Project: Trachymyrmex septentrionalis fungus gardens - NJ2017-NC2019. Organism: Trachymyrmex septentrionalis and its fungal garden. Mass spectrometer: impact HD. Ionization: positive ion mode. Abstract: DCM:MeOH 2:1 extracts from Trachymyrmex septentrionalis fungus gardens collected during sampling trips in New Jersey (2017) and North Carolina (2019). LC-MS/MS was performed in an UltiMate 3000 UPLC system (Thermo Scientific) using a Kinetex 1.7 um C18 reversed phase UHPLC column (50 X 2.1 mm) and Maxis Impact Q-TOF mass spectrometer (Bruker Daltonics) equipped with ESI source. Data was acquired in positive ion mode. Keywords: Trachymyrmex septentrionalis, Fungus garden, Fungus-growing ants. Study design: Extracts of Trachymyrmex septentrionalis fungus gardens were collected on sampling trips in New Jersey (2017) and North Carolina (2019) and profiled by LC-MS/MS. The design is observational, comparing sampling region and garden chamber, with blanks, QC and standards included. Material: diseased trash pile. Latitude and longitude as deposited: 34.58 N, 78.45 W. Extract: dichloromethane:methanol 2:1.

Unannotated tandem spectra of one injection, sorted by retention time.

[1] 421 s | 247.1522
#m/z|I(rel)
66.0005|0.032
83.0291|0.080
107.0338|0.080
124.0612|1.000
125.0635|0.068
148.0651|0.193
149.0698|0.036
165.0921|0.101
189.0925|0.052

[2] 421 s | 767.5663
#m/z|I(rel)
94.0368|0.081
261.2111|0.090
278.2346|0.118
290.2351|0.458
300.2770|0.111
308.2460|0.126
345.1457|0.208
346.1482|0.094
423.3536|0.094
527.3516|0.092
590.5084|0.275
591.5079|0.084
639.4440|1.000
640.4446|0.391
641.4543|0.082
679.4760|0.250
749.5582|0.102
763.5045|0.113
764.5043|0.722
765.5154|0.307
765.5486|0.291
767.5606|0.912

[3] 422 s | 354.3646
#m/z|I(rel)
88.0460|0.043
102.0641|0.013
116.0821|0.015
158.1340|0.015
172.1492|0.012
256.2519|0.010
284.2840|0.469
285.2863|0.070
354.3641|1.000

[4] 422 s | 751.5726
#m/z|I(rel)
109.0763|0.006
149.0722|0.006
175.1294|0.008
177.1488|0.006
183.1194|0.006
184.0556|0.010
189.1465|0.007
305.2383|0.008
306.2404|0.007
397.3875|0.006
411.3596|0.006
423.3552|0.009
469.3625|0.007
583.3948|0.009
718.5394|0.007
748.4636|0.007
748.5485|0.031
749.3950|0.007
749.5538|0.051
751.5724|1.000

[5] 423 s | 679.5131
#m/z|I(rel)
169.0268|0.118
257.0881|0.256
439.2961|0.274
440.2987|0.101
453.3141|0.170
467.3285|0.075
481.3452|0.074
495.3622|0.082
509.3875|0.083
549.4091|0.107
550.4141|0.094
551.3893|0.305
552.3929|0.110
563.4244|0.068
591.4215|1.000
592.4253|0.435
661.4989|0.412
662.5045|0.156
676.4794|0.103
677.4541|0.099
677.5018|0.275
679.5137|0.870

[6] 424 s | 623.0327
#m/z|I(rel)
269.9223|0.050
287.9356|0.045
289.9319|0.058
290.9168|0.041
291.9278|0.041
317.1985|0.082
331.2146|0.047
331.9455|0.109
351.9514|0.080
353.9495|0.044
393.9627|0.205
413.9710|0.133
415.9673|0.124
455.9826|0.194
457.9806|0.065
475.9919|0.182
477.9853|0.333
478.9835|0.045
540.0043|0.932
541.0071|0.120
558.0145|0.301
623.0317|1.000

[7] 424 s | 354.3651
#m/z|I(rel)
88.0454|0.033
89.0490|0.011
102.0632|0.028
130.0969|0.010
144.1164|0.024
158.1356|0.022
186.1669|0.010
284.2832|0.502
285.2854|0.097
354.3643|1.000

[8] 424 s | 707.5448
#m/z|I(rel)
143.0633|0.006
149.1111|0.006
151.1239|0.005
179.1240|0.005
184.0540|0.009
203.1191|0.005
294.2022|0.006
305.2434|0.005
323.2510|0.005
393.3082|0.006
411.3504|0.009
429.3127|0.007
607.4118|0.006
687.4865|0.006
689.5356|0.006
692.5798|0.009
704.5103|0.012
704.5488|0.019
705.4046|0.005
705.4604|0.009
705.5277|0.051
707.5447|1.000

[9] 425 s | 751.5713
#m/z|I(rel)
107.0571|0.015
109.0743|0.014
123.0904|0.013
127.0502|0.013
135.0937|0.020
147.0928|0.018
148.0673|0.013
159.0952|0.022
177.1445|0.017
184.0545|0.029
274.2395|0.017
313.2566|0.013
407.3614|0.016
423.3542|0.015
483.3319|0.013
575.4986|0.019
583.4000|0.014
737.5056|0.013
748.5325|0.066
749.3553|0.015
749.5519|0.355
751.5727|1.000

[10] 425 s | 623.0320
#m/z|I(rel)
287.9361|0.038
289.9326|0.078
290.9139|0.038
317.1983|0.058
329.9486|0.038
331.9445|0.118
333.9399|0.047
351.9504|0.089
353.9460|0.046
393.9626|0.225
395.9606|0.042
413.9699|0.135
415.9674|0.137
455.9818|0.174
457.9818|0.059
475.9897|0.218
477.9857|0.337
478.9825|0.057
540.0033|0.972
541.0082|0.116
558.0145|0.310
623.0316|1.000

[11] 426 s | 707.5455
#m/z|I(rel)
124.0636|0.007
135.0923|0.006
184.0541|0.006
277.2012|0.009
294.2231|0.005
306.2387|0.006
355.0638|0.005
429.3200|0.008
547.4042|0.006
595.4144|0.008
607.3848|0.006
663.4526|0.009
676.5848|0.005
692.5899|0.009
704.4709|0.011
704.5491|0.016
705.5297|0.099
707.5444|1.000

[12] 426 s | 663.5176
#m/z|I(rel)
81.0377|0.007
133.0774|0.005
135.0911|0.005
173.1141|0.007
177.0377|0.006
195.0810|0.005
207.0820|0.005
209.1008|0.005
237.0924|0.005
261.2113|0.006
352.3933|0.015
385.2834|0.006
493.3470|0.010
495.2708|0.009
519.3587|0.007
551.3205|0.009
551.3820|0.007
646.4717|0.008
646.7240|0.008
660.5020|0.019
661.4832|0.060
663.5176|1.000

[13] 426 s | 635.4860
#m/z|I(rel)
211.0777|0.408
213.0562|0.206
395.2712|0.355
396.2754|0.093
409.2862|0.105
445.3391|0.102
451.3293|0.071
466.3501|0.058
495.3619|0.062
506.3927|0.063
507.3602|0.250
508.3683|0.127
519.4005|0.076
538.3745|0.058
547.3947|0.670
548.3999|0.279
549.3976|0.067
617.4753|0.257
618.4754|0.170
632.5213|0.154
633.4504|1.000
635.4848|0.525

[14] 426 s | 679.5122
#m/z|I(rel)
109.0727|0.038
135.0920|0.037
173.1142|0.042
227.1483|0.071
257.0828|0.118
321.2318|0.034
327.2832|0.037
439.2936|0.108
495.3595|0.038
507.3629|0.044
539.3991|0.039
551.3909|1.000
552.3973|0.312
591.4278|0.100
592.4271|0.043
662.4852|0.051
676.4485|0.091
676.5037|0.100
676.5781|0.042
677.3983|0.064
677.4744|0.316
679.5108|0.380

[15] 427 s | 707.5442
#m/z|I(rel)
109.0754|0.021
135.0554|0.010
147.0945|0.012
280.1175|0.009
282.2314|0.010
295.2197|0.010
305.2254|0.009
423.3584|0.014
429.3209|0.014
495.2578|0.027
547.3988|0.010
551.3221|0.020
552.3300|0.017
607.3914|0.014
623.4644|0.009
673.4971|0.011
676.5863|0.013
692.5856|0.017
704.5379|0.027
705.5300|0.400
707.5446|1.000

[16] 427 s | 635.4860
#m/z|I(rel)
169.0275|0.109
197.0608|0.113
211.0773|0.141
213.0587|0.243
395.2724|0.381
396.2774|0.117
409.2859|0.208
451.3351|0.184
452.3407|0.107
495.3568|0.114
505.3889|0.163
507.3647|1.000
508.3636|0.440
519.3972|0.126
547.3958|0.824
548.3995|0.359
617.4722|0.372
618.4792|0.167
632.4708|0.185
632.5179|0.270
633.4501|0.420
635.4852|0.687

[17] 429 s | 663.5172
#m/z|I(rel)
177.0361|0.015
193.1038|0.009
277.2021|0.010
352.3810|0.013
367.2730|0.006
385.2815|0.010
405.2140|0.007
433.3051|0.008
439.2957|0.006
461.3436|0.008
489.3528|0.008
493.3517|0.011
495.2628|0.021
496.2616|0.009
551.3311|0.021
552.3259|0.013
563.3904|0.008
607.3932|0.007
660.4161|0.011
660.4893|0.033
661.4990|0.116
663.5182|1.000

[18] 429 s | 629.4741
#m/z|I(rel)
109.0730|0.020
124.0637|0.031
173.1138|0.023
299.0515|0.031
305.2380|0.021
318.2025|0.021
319.2162|0.090
321.2283|0.040
331.2147|0.234
332.2159|0.050
335.2018|0.040
355.0650|0.029
411.3582|0.037
424.3544|0.023
612.5242|0.020
626.2946|0.019
626.4432|0.086
626.9257|0.046
627.4617|0.526
629.4749|1.000

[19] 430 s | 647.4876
#m/z|I(rel)
177.0460|0.029
235.0790|0.027
333.1978|0.030
335.2081|0.143
337.2241|0.025
389.2224|0.032
391.2400|0.044
502.3451|0.090
503.3541|0.028
504.3629|0.033
515.3334|0.112
559.3883|0.027
630.5044|0.031
644.4640|0.087
645.4638|0.383
647.4849|1.000

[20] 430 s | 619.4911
#m/z|I(rel)
125.9668|0.037
269.9240|0.051
274.9172|0.038
289.9317|0.079
290.9163|0.043
291.9278|0.042
331.9443|0.118
351.9516|0.075
353.9477|0.043
391.9666|0.039
393.9641|0.221
395.9593|0.041
413.9723|0.123
415.9669|0.125
455.9838|0.198
457.9800|0.070
475.9911|0.245
477.9871|0.387
540.0049|0.987
541.0059|0.086
558.0164|0.306
619.4910|1.000

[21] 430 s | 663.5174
#m/z|I(rel)
177.0345|0.065
193.1034|0.020
223.0753|0.025
307.1433|0.016
331.2136|0.018
335.2155|0.016
351.2462|0.018
352.3864|0.053
355.2312|0.016
385.2886|0.035
405.2181|0.016
489.3535|0.043
495.2578|0.049
507.3611|0.031
551.3284|0.018
563.3847|0.016
564.3886|0.017
660.4842|0.063
661.3401|0.021
661.5010|0.724
661.6870|0.018
663.5178|1.000

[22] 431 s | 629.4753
#m/z|I(rel)
95.0545|0.036
124.0636|0.030
133.0802|0.029
149.1108|0.026
181.1042|0.027
223.0492|0.031
275.2280|0.028
284.9973|0.028
299.0534|0.030
319.2125|0.116
320.2141|0.032
321.2297|0.062
331.2154|0.182
332.2186|0.079
333.2274|0.025
411.3523|0.030
423.3523|0.026
424.3540|0.030
626.4354|0.086
626.5325|0.032
627.4598|1.000
629.4732|0.841

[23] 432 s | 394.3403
#m/z|I(rel)
83.0544|0.008
95.0577|0.009
97.0734|0.006
109.0732|0.009
123.0543|0.007
134.0722|0.120
135.0748|0.014
135.0915|0.018
157.0806|0.007
173.0761|0.010
322.2411|0.008
323.2513|0.025
324.2484|0.009
345.3419|0.009
394.3400|1.000

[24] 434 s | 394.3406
#m/z|I(rel)
81.0380|0.006
109.0736|0.007
123.0925|0.009
134.0719|0.117
135.0749|0.012
137.1077|0.005
145.0779|0.007
253.1447|0.010
268.1689|0.011
322.2438|0.021
323.2504|0.034
324.2586|0.006
394.3400|1.000

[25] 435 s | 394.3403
#m/z|I(rel)
134.0719|0.162
135.0766|0.020
268.1696|0.014
322.2448|0.023
323.2510|0.035
324.2517|0.012
355.2423|0.007
394.3404|1.000

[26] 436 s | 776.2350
#m/z|I(rel)
167.0345|0.120
223.0481|0.370
225.0273|0.150
281.0406|0.098
284.9978|0.233
297.0692|0.101
299.0514|0.482
300.0526|0.143
301.0490|0.083
341.0119|0.092
355.0615|1.000
356.0621|0.247
357.0575|0.246
359.0215|0.431
360.0198|0.110
361.0214|0.124
371.0938|0.318
372.0949|0.149
373.0896|0.091
429.0840|0.178
430.0842|0.108
773.5547|0.082

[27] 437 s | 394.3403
#m/z|I(rel)
109.0741|0.005
134.0729|0.117
135.0758|0.011
145.0798|0.008
147.0926|0.006
253.1451|0.012
268.1688|0.051
269.1761|0.010
282.2107|0.005
322.2435|0.023
323.2501|0.027
324.2509|0.005
355.2424|0.007
394.3407|1.000

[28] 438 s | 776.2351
#m/z|I(rel)
73.0145|0.083
149.0213|0.079
167.0349|0.110
223.0475|0.247
225.0279|0.081
284.9987|0.219
285.9999|0.080
297.0703|0.080
299.0506|0.425
300.0522|0.168
301.0502|0.079
341.0086|0.105
355.0616|1.000
356.0625|0.317
357.0608|0.226
359.0217|0.440
360.0217|0.183
371.0943|0.312
372.0973|0.111
429.0833|0.264
773.5746|0.116
774.5757|0.091

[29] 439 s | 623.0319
#m/z|I(rel)
269.9234|0.041
289.9315|0.050
290.9166|0.038
329.9468|0.045
331.9457|0.106
333.9380|0.038
351.9516|0.069
393.9646|0.203
413.9716|0.129
415.9672|0.115
455.9818|0.167
457.9809|0.053
475.9899|0.186
477.9860|0.358
540.0046|0.929
541.0060|0.100
558.0148|0.307
621.5042|0.112
623.0317|1.000

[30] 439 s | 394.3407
#m/z|I(rel)
81.0382|0.022
95.0556|0.014
107.0601|0.015
109.0729|0.029
119.0589|0.014
121.0744|0.018
123.0930|0.017
134.0726|0.134
145.0778|0.017
147.0951|0.015
163.1257|0.017
210.1112|0.018
213.1106|0.013
224.1404|0.016
252.1678|0.013
253.1459|0.019
268.1689|0.085
269.1741|0.023
322.2447|0.020
323.2510|0.042
345.3354|0.014
394.3401|1.000

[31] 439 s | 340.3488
#m/z|I(rel)
93.0403|0.051
149.1113|0.057
256.2516|0.217
295.1019|0.062
338.2744|0.080
338.3333|0.123
340.3483|1.000

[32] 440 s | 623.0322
#m/z|I(rel)
269.9228|0.041
287.9359|0.044
289.9303|0.052
290.9166|0.041
291.9263|0.042
331.9442|0.113
351.9516|0.084
353.9481|0.043
373.9579|0.046
393.9653|0.199
395.9601|0.042
413.9713|0.135
415.9655|0.097
455.9821|0.175
457.9792|0.072
475.9898|0.224
477.9860|0.316
540.0046|0.916
541.0057|0.069
558.0159|0.301
621.5056|0.200
623.0311|1.000

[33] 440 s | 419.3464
#m/z|I(rel)
125.0345|0.039
141.0309|0.034
153.0323|1.000
154.0353|0.109
419.3442|0.103

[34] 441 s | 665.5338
#m/z|I(rel)
137.0204|0.039
239.1098|0.013
293.1898|0.015
307.2520|0.013
352.3856|0.024
353.3852|0.011
407.3486|0.013
429.3279|0.013
439.1928|0.011
495.2589|0.070
496.2681|0.019
551.3220|0.045
552.3325|0.016
607.3957|0.017
609.4443|0.015
633.4533|0.037
634.4576|0.012
662.4401|0.016
662.5039|0.072
663.4639|0.079
663.5182|0.398
665.5331|1.000

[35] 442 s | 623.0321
#m/z|I(rel)
287.9360|0.039
289.9317|0.064
290.9171|0.039
291.9272|0.040
331.9436|0.093
333.9402|0.039
351.9530|0.070
373.9576|0.038
393.9633|0.198
413.9707|0.135
415.9659|0.125
455.9842|0.173
457.9791|0.040
475.9900|0.177
477.9859|0.332
540.0043|0.888
541.0055|0.083
558.0150|0.328
621.5050|0.385
623.0317|1.000

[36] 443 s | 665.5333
#m/z|I(rel)
124.0632|0.016
137.0207|0.041
145.0780|0.016
255.1072|0.017
352.3846|0.052
383.1318|0.024
411.3477|0.016
427.3137|0.015
439.1975|0.034
495.2648|0.060
496.2677|0.029
500.3635|0.020
527.3884|0.019
551.3250|0.046
552.3322|0.031
607.3865|0.036
608.3963|0.016
633.4458|0.038
634.4391|0.026
662.5005|0.080
663.5171|0.604
665.5333|1.000

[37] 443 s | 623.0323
#m/z|I(rel)
269.9258|0.046
287.9362|0.038
289.9319|0.060
291.9269|0.038
331.9443|0.126
351.9531|0.071
353.9463|0.050
373.9573|0.048
393.9645|0.225
413.9717|0.124
415.9678|0.134
455.9840|0.171
457.9799|0.059
475.9898|0.199
477.9861|0.348
540.0047|0.893
541.0059|0.089
558.0152|0.267
621.5074|0.388
623.0322|1.000

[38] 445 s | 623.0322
#m/z|I(rel)
125.9670|0.043
287.9353|0.043
289.9319|0.066
329.9484|0.046
331.9430|0.121
351.9510|0.076
353.9469|0.047
393.9645|0.216
413.9711|0.131
415.9663|0.141
455.9831|0.194
457.9794|0.054
475.9894|0.234
477.9846|0.343
540.0040|0.887
541.0065|0.091
558.0161|0.299
619.4908|0.047
620.4939|0.066
621.4562|0.090
621.5071|0.419
623.0310|1.000

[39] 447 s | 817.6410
#m/z|I(rel)
133.0605|0.013
178.0954|0.013
437.1930|0.011
631.4872|0.010
647.4918|0.010
814.5991|0.021
815.5807|0.039
817.6427|1.000

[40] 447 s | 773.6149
#m/z|I(rel)
95.0585|0.012
175.1152|0.008
184.0522|0.012
223.0518|0.009
299.0483|0.010
355.0618|0.012
613.4786|0.008
631.4797|0.009
632.4844|0.009
770.5520|0.015
770.6533|0.009
771.5427|0.034
773.6130|1.000

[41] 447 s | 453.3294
#m/z|I(rel)
81.0364|0.056
109.0726|0.093
163.1254|0.059
179.0485|0.071
187.0175|1.000
189.0239|0.062
205.0291|0.056
409.3472|0.072
411.3619|0.125
450.4032|0.072
451.2193|0.066
451.3482|0.077
451.4024|0.085
453.3227|0.066

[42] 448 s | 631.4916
#m/z|I(rel)
109.0742|0.031
123.0158|0.026
211.0766|0.063
313.2621|0.022
317.1975|0.031
319.2184|0.083
331.2126|0.022
335.2448|0.019
373.2310|0.019
375.2464|0.050
376.2460|0.023
433.3004|0.067
434.3037|0.021
445.3366|0.020
610.5165|0.021
612.5289|0.022
628.4637|0.069
628.5161|0.060
629.3606|0.020
629.4772|0.249
629.6017|0.020
631.4913|1.000

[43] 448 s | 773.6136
#m/z|I(rel)
125.1065|0.005
177.0918|0.008
225.1297|0.006
229.1424|0.006
275.1483|0.006
291.1912|0.006
299.0464|0.008
349.2244|0.007
355.0573|0.008
367.2747|0.006
371.0924|0.009
631.4897|0.006
715.7719|0.006
770.5106|0.009
770.5557|0.009
770.6054|0.008
770.6779|0.005
771.4076|0.006
771.5391|0.016
771.6036|0.017
773.6139|1.000

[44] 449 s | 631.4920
#m/z|I(rel)
209.1003|0.015
211.0796|0.052
223.0484|0.016
277.2013|0.018
313.2643|0.043
315.1865|0.015
317.1974|0.035
318.2026|0.016
319.2157|0.056
320.2166|0.041
331.2132|0.045
355.0618|0.017
373.2397|0.022
375.2427|0.093
400.2836|0.016
433.3045|0.027
434.3190|0.020
613.4902|0.016
628.4691|0.047
628.5433|0.027
629.4731|0.471
631.4908|1.000

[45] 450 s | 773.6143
#m/z|I(rel)
133.0607|0.010
355.0662|0.012
359.0203|0.008
371.0894|0.005
429.0855|0.006
573.4457|0.005
631.4791|0.006
770.5603|0.008
770.6704|0.005
771.5356|0.015
771.5741|0.019
773.6146|1.000

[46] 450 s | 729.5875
#m/z|I(rel)
133.0619|0.008
594.5103|0.005
685.4390|0.035
686.4417|0.018
687.4521|0.007
726.6408|0.006
727.4761|0.007
727.5123|0.007
727.5735|0.009
727.6277|0.005
729.5875|1.000

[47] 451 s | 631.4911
#m/z|I(rel)
123.0914|0.021
209.0964|0.060
211.0766|0.058
223.0488|0.036
277.2011|0.027
299.0496|0.033
313.2621|0.043
317.1985|0.151
319.2131|0.076
321.2340|0.026
339.1848|0.033
355.0620|0.038
360.0204|0.021
373.2307|0.043
375.2416|0.079
433.3010|0.041
628.4528|0.033
628.5187|0.035
628.5684|0.023
629.4760|1.000
631.4916|0.880

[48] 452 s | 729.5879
#m/z|I(rel)
685.4388|0.021
686.4402|0.016
727.5514|0.010
729.5873|1.000

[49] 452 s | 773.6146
#m/z|I(rel)
159.0936|0.007
299.0449|0.008
355.0591|0.018
356.0651|0.007
573.4621|0.006
770.5555|0.008
770.6096|0.009
770.6505|0.009
771.5792|0.022
771.6804|0.007
773.6138|1.000

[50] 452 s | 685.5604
#m/z|I(rel)
177.0915|0.006
261.2094|0.005
282.2643|0.005
423.3541|0.008
433.2980|0.013
683.4307|0.006
683.4974|0.014
685.5603|1.000

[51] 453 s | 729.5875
#m/z|I(rel)
119.0592|0.014
133.0606|0.006
685.4355|0.021
686.4428|0.011
687.4443|0.006
726.5403|0.008
727.5227|0.006
727.5648|0.012
729.5879|1.000

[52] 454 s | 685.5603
#m/z|I(rel)
119.0585|0.007
682.6074|0.006
683.4819|0.006
683.5351|0.012
685.5603|1.000

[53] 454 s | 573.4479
#m/z|I(rel)
107.0581|0.013
138.0386|0.012
195.0776|0.013
251.1139|0.013
317.1989|0.224
318.2012|0.038
319.2104|0.013
411.3542|0.033
412.3522|0.013
553.4897|0.013
570.4279|0.013
570.4708|0.017
571.4208|0.025
571.4600|0.047
573.4481|1.000

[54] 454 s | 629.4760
#m/z|I(rel)
209.0965|0.014
223.0481|0.010
313.2659|0.026
317.1985|0.150
318.2021|0.018
319.2086|0.039
320.2111|0.015
321.2288|0.010
339.1783|0.012
355.0611|0.015
373.2291|0.063
374.2318|0.012
375.2434|0.020
433.3016|0.011
573.4503|0.011
595.4251|0.025
596.4360|0.019
626.4879|0.011
627.3624|0.013
627.4639|0.038
627.5131|0.047
629.4748|1.000

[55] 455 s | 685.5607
#m/z|I(rel)
683.5234|0.006
685.5599|1.000

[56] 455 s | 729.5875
#m/z|I(rel)
89.0280|0.007
119.0596|0.012
413.3176|0.005
423.3500|0.005
685.4343|0.032
686.4394|0.037
687.4474|0.011
726.5648|0.007
727.5045|0.012
727.5814|0.017
729.5873|1.000

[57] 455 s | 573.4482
#m/z|I(rel)
83.0538|0.009
237.0941|0.016
317.1980|0.187
318.2035|0.053
319.2133|0.013
411.3571|0.025
412.3635|0.010
473.3568|0.009
554.4972|0.011
570.4278|0.013
570.5784|0.011
571.4251|0.014
571.4654|0.018
573.4469|1.000

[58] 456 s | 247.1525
#m/z|I(rel)
107.0298|0.040
124.0613|1.000
125.0650|0.033
148.0634|0.221
165.0941|0.115
189.0972|0.029

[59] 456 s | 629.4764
#m/z|I(rel)
109.0737|0.013
123.0189|0.015
223.0487|0.011
313.2587|0.021
317.1997|0.151
318.2001|0.044
319.2103|0.025
339.1815|0.054
355.0581|0.014
373.2265|0.045
374.2315|0.024
375.2459|0.021
433.3074|0.012
501.3904|0.012
571.5144|0.013
573.4497|0.028
595.4271|0.066
626.4681|0.013
626.5081|0.025
627.4595|0.065
627.5190|0.077
629.4750|1.000

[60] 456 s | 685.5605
#m/z|I(rel)
133.0624|0.005
685.5605|1.000
